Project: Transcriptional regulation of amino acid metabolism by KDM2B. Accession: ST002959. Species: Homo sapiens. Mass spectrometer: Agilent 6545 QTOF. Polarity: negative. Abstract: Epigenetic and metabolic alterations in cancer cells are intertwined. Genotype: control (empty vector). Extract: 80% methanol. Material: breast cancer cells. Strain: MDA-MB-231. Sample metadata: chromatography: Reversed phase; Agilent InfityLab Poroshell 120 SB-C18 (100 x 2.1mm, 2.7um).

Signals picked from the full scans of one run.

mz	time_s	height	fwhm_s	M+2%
329.9846	93	7.6e4	3	-
789.0818	93	7.1e4	4	-
510.0882	93	6.6e4	4	-
572.0191	93	5.6e4	3	-
639.8923	93	5.3e4	4	-
634.0192	93	4.9e4	3	-
612.0368	93	4.2e4	4	-
637.8472	93	3.8e4	5	-
668.0160	93	3.8e4	4	-
523.9735	94	2.9e5	4	38
519.9314	94	2.9e5	4	95
875.0347	94	2.0e5	4	-
853.0529	94	1.7e5	4	-
897.0152	94	1.3e5	4	-
831.0192	94	1.2e5	4	-
501.9920	94	1.2e5	4	-
795.0692	94	1.1e5	4	-
531.9579	94	1.0e5	4	-
583.9297	94	8.9e4	4	-
392.0612	94	8.8e4	4	-
783.0905	94	8.6e4	4	-
534.0036	94	8.5e4	4	-
817.0505	94	8.1e4	4	-
610.0566	94	8.0e4	4	-
751.0798	94	7.4e4	4	-
477.9483	94	7.1e4	3	-
563.9918	94	7.0e4	4	-
497.9507	94	6.8e4	4	-
480.0783	94	6.1e4	4	-
594.8777	94	5.3e4	8	-
632.5267	94	5.3e4	3	-
559.9505	94	5.2e4	4	-
918.9972	94	4.9e4	3	-
888.9761	94	4.6e4	4	-
641.8886	94	4.2e4	4	-
479.9442	94	4.1e4	3	-
589.9168	94	4.1e4	4	-
957.1212	94	3.8e4	4	-
591.9614	94	3.6e4	4	-
248.9599	95	3.8e5	5	-
683.1506	95	2.3e5	4	-
170.9433	95	1.8e5	9	-
539.9903	95	1.2e5	5	-
430.0181	95	1.1e5	3	-
791.0967	95	1.0e5	4	-
1062.1654	95	8.1e4	3	-
750.0586	95	7.2e4	4	-
811.0628	95	6.6e4	4	-
772.0409	95	6.5e4	4	-
439.0971	95	5.6e4	4	-
538.0842	95	4.0e4	4	-
597.9494	95	3.8e4	4	-
487.9773	95	3.7e4	4	-
142.9950	95	3.0e5	7	-
180.9720	95	2.4e5	8	-
336.0874	95	2.2e5	4	-
705.1340	95	1.0e5	3	-
394.0455	95	1.0e5	4	-
434.0645	95	8.1e4	8	-
245.0307	95	7.5e4	3	-
410.0275	96	3.5e5	4	-
248.0400	96	3.0e5	3	-
709.1154	96	2.2e5	3	-
173.0057	96	1.2e5	5	-
142.0497	96	6.7e4	6	-
835.0564	97	1.9e5	3	-
378.0973	97	8.4e4	3	-
166.0500	97	7.8e4	3	-
604.9057	97	6.9e4	10	-
576.9106	97	5.2e4	7	-
360.0478	97	3.4e5	3	-
691.1169	97	2.9e5	3	-
733.1178	97	2.9e5	3	-
325.0707	97	2.5e5	4	-
206.0662	97	2.5e5	3	-
665.1516	97	1.0e5	3	-
390.0387	98	3.8e5	6	-
813.0716	98	3.8e5	9	-
667.1327	98	3.7e5	6	-
1084.7756	98	3.4e5	4	-
320.0550	98	3.1e5	6	-
344.0491	98	2.8e5	6	-
964.2081	98	2.7e5	3	-
931.2363	98	2.5e5	3	-
710.0798	98	1.7e5	3	-
392.0349	98	1.6e5	6	-
651.1157	98	1.6e5	8	-
749.1017	98	1.4e5	8	-
538.1473	98	1.4e5	4	-
677.1404	98	1.3e5	5	-
1095.7712	98	1.3e5	5	-
160.0061	98	8.5e4	4	-
123.0073	98	5.2e4	5	-
106.0212	98	3.8e4	9	-
370.0557	99	2.6e5	6	-
952.2344	99	1.9e5	4	-
611.1438	99	1.9e5	5	-
321.0627	99	1.7e5	6	-
866.6605	99	1.4e5	5	-
936.2384	99	1.0e5	3	-
